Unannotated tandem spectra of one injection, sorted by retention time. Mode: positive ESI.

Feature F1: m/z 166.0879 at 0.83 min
mass;INTENSITY
107.052;4
120.081;88
121.090;8
143.996;4
149.056;9
158.013;4
166.088;100

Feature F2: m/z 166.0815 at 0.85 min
mass;INTENSITY
120.081;100
121.084;9
124.090;10
131.056;6
143.996;6
149.073;4
149.094;4

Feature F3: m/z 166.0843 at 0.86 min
mass;INTENSITY
84.966;5
120.081;79
121.084;11
124.090;4
143.996;10
166.087;100

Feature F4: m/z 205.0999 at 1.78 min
mass;INTENSITY
107.010;7
142.065;5
144.079;7
146.062;5
170.067;5
176.007;6
188.072;100
189.079;16
190.079;5
205.099;31

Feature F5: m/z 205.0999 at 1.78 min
mass;INTENSITY
118.067;4
159.089;5
170.061;7
177.018;5
188.072;100
189.073;8
205.099;33

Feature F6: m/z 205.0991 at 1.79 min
mass;INTENSITY
118.061;8
133.082;7
144.084;11
146.062;10
159.094;8
170.064;8
181.951;8
188.072;100
189.076;34
205.096;13

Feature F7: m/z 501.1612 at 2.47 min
mass;INTENSITY
185.074;2
215.059;4
297.154;3
344.075;3
442.249;4
501.163;100

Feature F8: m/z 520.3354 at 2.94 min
mass;INTENSITY
89.063;32
133.085;19
152.056;43
181.049;34
189.087;39
219.105;49
219.910;20
227.928;22
236.959;26
239.151;36
271.091;27
297.113;21
305.136;26
307.154;34
331.882;29
352.950;31
361.042;30
423.265;20
451.966;27
503.319;100
504.313;26
505.303;23

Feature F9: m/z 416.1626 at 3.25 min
mass;INTENSITY
167.070;15
178.062;9
195.091;15
205.087;26
207.092;42
219.092;27
221.109;19
227.042;11
227.062;10
235.096;10
243.056;8
245.055;10
247.122;34
248.126;17
255.057;14
265.112;15
269.076;11
311.083;12
328.116;8
368.203;11
372.130;9
416.164;100

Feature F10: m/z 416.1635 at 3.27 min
mass;INTENSITY
131.098;10
156.104;10
166.069;12
179.072;10
195.092;16
196.077;16
198.026;10
207.092;66
219.246;10
239.060;21
240.062;10
247.122;70
248.126;16
263.079;14
281.069;10
285.068;17
295.092;12
303.204;11
330.110;12
350.183;11
383.202;11
416.166;100

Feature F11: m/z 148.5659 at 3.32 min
mass;INTENSITY
87.090;38
118.942;9
148.569;100

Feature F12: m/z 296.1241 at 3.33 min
mass;INTENSITY
147.116;5
183.034;1
196.139;4
199.116;2
209.029;4
210.042;16
211.043;4
212.038;4
221.106;4
235.132;4
237.118;3
247.048;3
247.119;6
247.916;2
248.122;3
253.083;16
254.088;3
273.004;3
280.104;5
294.156;4
294.223;2
296.122;100

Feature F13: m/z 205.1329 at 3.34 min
mass;INTENSITY
134.030;5
178.121;17
205.130;100

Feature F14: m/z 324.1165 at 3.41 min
mass;INTENSITY
179.103;10
181.044;11
186.104;10
208.031;5
210.037;100
211.044;35
215.146;11
221.101;10
230.915;5
253.086;8
285.282;8
303.042;10
324.121;59

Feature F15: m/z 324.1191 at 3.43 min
mass;INTENSITY
116.087;16
124.013;16
127.072;12
181.051;22
201.004;5
210.040;86
211.040;13
220.098;7
223.027;14
223.868;4
253.075;10
255.903;12
265.099;9
267.061;15
296.134;13
300.910;7
309.089;11
324.117;100

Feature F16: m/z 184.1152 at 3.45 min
mass;INTENSITY
115.983;5
141.958;9
156.139;38
161.097;30
161.947;8
162.100;8
163.112;18
165.085;11
174.970;10
179.110;9
182.085;6
184.114;100

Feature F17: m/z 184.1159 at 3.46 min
mass;INTENSITY
115.057;11
143.073;12
161.101;35
162.098;21
163.119;24
167.107;5
179.106;10
180.090;10
180.116;11
181.119;8
184.115;100

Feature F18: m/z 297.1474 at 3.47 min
mass;INTENSITY
99.080;38
109.094;12
136.071;23
181.067;23
186.101;17
189.141;27
195.086;20
207.082;16
211.081;23
223.073;37
237.088;20
239.240;17
243.217;11
273.973;12
279.141;100
279.198;20
279.238;8
280.147;19
292.026;24
295.149;31

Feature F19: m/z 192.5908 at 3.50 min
mass;INTENSITY
107.080;26
113.106;100
114.110;26
147.998;28
161.944;10
166.068;16
177.056;42
184.027;12
189.046;14

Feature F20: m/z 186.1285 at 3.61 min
mass;INTENSITY
99.058;12
134.011;14
144.097;12
145.103;11
163.115;100
163.939;12
164.123;20
181.129;57
182.128;10
182.982;7

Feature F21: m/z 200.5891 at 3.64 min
mass;INTENSITY
113.109;72
166.061;21
174.020;19
177.000;17
178.066;28
179.068;19
183.024;13
184.030;11
196.078;100
197.077;35
198.037;31
198.117;6
199.038;18

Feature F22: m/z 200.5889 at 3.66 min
mass;INTENSITY
100.073;14
113.106;50
129.098;20
139.114;18
142.048;13
146.099;17
164.152;12
165.057;22
170.073;43
175.143;17
178.065;48
179.068;26
183.029;34
190.082;13
191.156;19
196.074;100
197.027;10
197.076;35
198.036;66
199.039;36

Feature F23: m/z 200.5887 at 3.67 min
mass;INTENSITY
99.091;15
113.109;41
129.097;8
151.050;10
164.931;8
166.064;9
170.072;11
174.040;10
176.969;7
178.061;14
183.023;22
196.076;100
197.076;13
198.040;13
199.044;11

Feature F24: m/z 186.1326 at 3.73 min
mass;INTENSITY
107.053;24
117.067;10
121.065;9
127.094;15
128.068;10
140.992;9
145.106;28
148.842;8
163.115;100
164.126;23
181.127;27
186.130;79

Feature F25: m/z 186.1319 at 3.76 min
mass;INTENSITY
145.108;28
158.152;16
162.100;19
163.115;100
164.114;16
167.103;6
171.066;13
181.131;9
186.129;75

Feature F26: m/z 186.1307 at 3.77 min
mass;INTENSITY
87.027;8
130.034;8
145.108;26
163.117;100
164.122;10
167.066;7
169.127;6
170.118;8
181.124;37
186.128;74

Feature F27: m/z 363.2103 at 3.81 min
mass;INTENSITY
113.092;33
141.072;39
155.091;38
159.078;43
175.118;33
191.103;35
191.139;33
207.106;35
209.128;43
211.153;42
225.129;57
229.165;55
242.162;45
248.979;46
251.177;67
265.101;42
269.189;100
297.191;62
303.211;42
327.200;62
345.204;35
361.199;90

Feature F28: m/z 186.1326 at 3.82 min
mass;INTENSITY
95.020;7
125.100;8
127.094;7
145.106;21
163.116;100
164.112;11
181.125;54
181.949;7
186.133;79

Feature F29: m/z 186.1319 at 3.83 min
mass;INTENSITY
93.045;5
95.012;6
114.974;13
121.066;9
127.092;24
141.131;15
143.996;16
144.939;9
145.106;25
149.132;4
163.115;100
164.118;44
181.126;54
182.126;35
186.131;79

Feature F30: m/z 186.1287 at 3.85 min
mass;INTENSITY
145.096;7
146.108;21
163.114;82
164.122;6
180.018;6
181.126;35
186.132;100

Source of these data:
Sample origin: Homo sapiens
Mass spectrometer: maXis
Study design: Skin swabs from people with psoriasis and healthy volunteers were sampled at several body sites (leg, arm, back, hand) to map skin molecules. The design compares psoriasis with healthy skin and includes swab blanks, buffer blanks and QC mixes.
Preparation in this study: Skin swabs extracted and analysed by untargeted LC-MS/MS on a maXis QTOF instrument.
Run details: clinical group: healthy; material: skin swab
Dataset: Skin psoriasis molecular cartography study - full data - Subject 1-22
